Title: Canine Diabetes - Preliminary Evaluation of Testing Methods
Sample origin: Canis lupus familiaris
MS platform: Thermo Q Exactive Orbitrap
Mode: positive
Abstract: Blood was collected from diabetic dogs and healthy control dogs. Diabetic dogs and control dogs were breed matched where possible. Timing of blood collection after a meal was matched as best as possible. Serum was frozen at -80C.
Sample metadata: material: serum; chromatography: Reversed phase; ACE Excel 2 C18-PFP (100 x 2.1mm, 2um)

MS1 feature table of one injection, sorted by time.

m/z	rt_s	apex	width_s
313.234	793	2.6e5	7
84.064	793	3.8e5	1
89.008	793	5.5e5	6
102.532	794	2.5e5	23
99.014	794	1.8e5	7
91.008	794	2.2e5	6
396.331	794	2.2e5	3
89.008	794	5.2e5	1
454.292	795	5.4e5	3
91.008	795	2.2e5	1
528.308	796	4.9e5	3
110.988	796	2.1e5	3
119.013	796	1.8e5	23
89.507	796	1.2e6	1
104.030	796	4.5e5	23
84.064	796	3.9e5	4
116.524	796	2.8e5	22
89.008	796	5.6e5	2
255.231	796	3.8e5	2
89.507	797	1.3e6	1
508.339	797	4.7e5	5
110.989	797	2.1e5	1
352.306	798	2.3e5	4
97.514	798	2.0e5	24
109.023	798	7.6e5	24
91.008	798	2.3e5	6
82.022	798	1.8e5	22
89.008	798	5.4e5	2
108.023	798	1.8e5	24
165.113	798	1.7e5	24
302.304	799	7.6e5	3
92.503	799	2.2e5	8
91.027	799	2.0e5	24
167.998	799	1.7e5	26
111.051	799	2.2e5	18
546.354	799	9.5e5	3
89.507	800	1.2e6	1
313.640	800	8.7e5	3
304.654	800	6.2e5	3
314.638	800	3.9e5	3
312.640	800	3.0e5	3
592.336	800	6.3e5	2
308.278	800	2.5e5	4
291.252	800	1.8e5	3
89.008	800	4.8e5	1
313.234	800	1.9e5	5
267.171	801	2.6e5	2
318.657	802	1.8e5	3
288.159	802	9.4e5	3
296.146	802	5.9e5	3
295.647	802	2.8e5	3
267.646	802	2.4e5	3
184.073	802	2.2e5	3
298.143	803	5.4e5	3
84.064	803	5.3e5	8
317.659	803	4.4e5	3
504.307	803	2.6e5	2
370.294	803	1.9e5	2
99.014	803	1.8e5	6
258.278	803	1.7e5	3
167.070	803	1.1e6	3
91.008	803	2.3e5	4
92.503	804	1.7e5	1
89.507	804	1.2e6	4
89.008	805	5.6e5	2
124.087	806	1.1e6	23
92.503	806	1.9e5	4
455.295	806	9.2e5	3
396.331	806	2.1e5	2
276.122	806	1.6e5	3
267.136	807	1.9e5	2
296.635	807	2.7e5	3
89.507	807	1.2e6	5
300.142	807	1.7e5	3
568.336	808	6.2e5	3
302.638	808	4.2e5	3
480.308	808	2.6e5	3
91.008	808	2.4e5	6
301.215	808	1.7e5	2
301.640	808	1.1e6	3
292.654	808	5.9e5	3
89.008	808	5.1e5	4
94.045	808	4.7e5	2
300.641	808	3.5e5	3
111.051	808	2.1e5	4
92.503	809	1.7e5	2
352.305	810	8.8e5	2
357.260	810	4.9e5	2
335.278	810	4.3e5	2
214.252	810	8.3e5	3
92.503	811	1.9e5	2
125.529	811	1.7e5	26
104.107	812	7.5e5	8
267.646	812	6.9e5	6
149.023	812	2.7e5	3
279.158	812	4.2e5	3
319.158	812	3.7e5	5
298.645	812	3.1e5	6
167.033	812	2.1e5	2
84.057	812	2.1e5	2
526.298	812	2.1e5	4
496.645	812	2.1e5	3
299.143	812	1.8e5	6
499.348	813	8.1e5	3
297.647	813	7.0e5	6
308.278	813	6.9e5	3
515.311	813	6.0e5	3
523.299	813	5.0e5	3
297.165	813	3.9e5	3
298.143	813	9.5e5	6
307.149	813	7.3e5	3
296.647	813	5.9e5	5
291.252	813	5.1e5	3
313.234	813	3.3e5	3
496.046	813	2.6e5	3
772.466	813	2.2e5	3
308.673	813	2.0e5	4
318.657	813	1.1e6	4
295.647	813	7.0e5	6
276.652	813	3.1e5	2
268.147	813	2.0e5	5
84.064	813	1.1e6	5
120.025	813	7.4e5	4
515.814	813	3.4e5	3
316.659	813	3.2e5	4
121.023	813	3.0e5	4
522.799	813	2.3e5	3
89.008	814	2.9e5	1
771.967	814	2.9e5	3
84.057	814	2.1e5	3
304.653	814	1.9e5	3
570.353	815	3.6e5	3
289.641	815	3.9e5	4
89.008	815	3.8e5	2
280.654	815	1.8e5	3
89.507	815	8.4e5	3
279.231	815	3.2e5	2
288.641	815	1.8e5	2
290.639	815	1.7e5	3
199.169	816	5.5e5	3
421.231	816	1.2e6	2
81.520	816	1.1e6	3
444.308	816	2.2e5	2
92.503	816	2.1e5	2
89.008	816	4.8e5	1
89.507	818	1.0e6	2
247.226	818	3.0e5	2
269.208	818	2.7e5	2
89.008	818	5.2e5	2
94.045	819	4.2e5	32
110.989	819	2.4e5	5
89.507	819	1.2e6	2
102.532	819	1.9e5	8
85.076	819	1.8e5	1
91.008	819	2.4e5	4
140.068	819	7.2e5	5
125.986	819	1.9e5	10
89.507	820	1.1e6	3
92.503	820	2.1e5	3
195.993	821	6.2e5	130
303.231	821	1.8e5	2
170.096	821	6.3e5	2
91.008	821	2.4e5	7
281.247	822	5.0e5	2
299.257	822	3.4e5	2
92.503	822	2.2e5	1
546.350	822	3.0e5	5
572.369	822	1.7e5	3
89.507	824	8.8e5	2
104.107	824	8.1e5	5
290.638	824	1.3e6	4
301.167	824	3.2e5	4
291.637	824	2.4e5	4
288.142	824	6.6e5	4
311.151	824	6.6e5	4
550.314	824	6.1e5	3
120.025	824	4.9e5	4
121.023	824	2.0e5	5
541.328	824	2.0e5	3
549.314	825	1.9e5	3
291.139	825	4.4e5	5
482.360	826	6.2e5	4
81.520	827	1.0e6	3
109.022	827	5.9e5	5
89.008	827	5.2e5	7
279.101	827	3.8e5	2
251.070	827	1.8e5	2
89.507	828	1.1e6	4
97.514	828	1.8e5	47
91.008	829	2.4e5	2
303.231	829	2.5e5	2
81.520	829	1.2e6	3
89.507	829	1.1e6	1
572.370	829	8.2e5	3
109.023	829	6.8e5	3
89.008	829	5.5e5	3
104.030	829	2.6e5	26
92.503	829	2.4e5	8
314.648	829	1.7e5	3
110.990	830	2.4e5	7
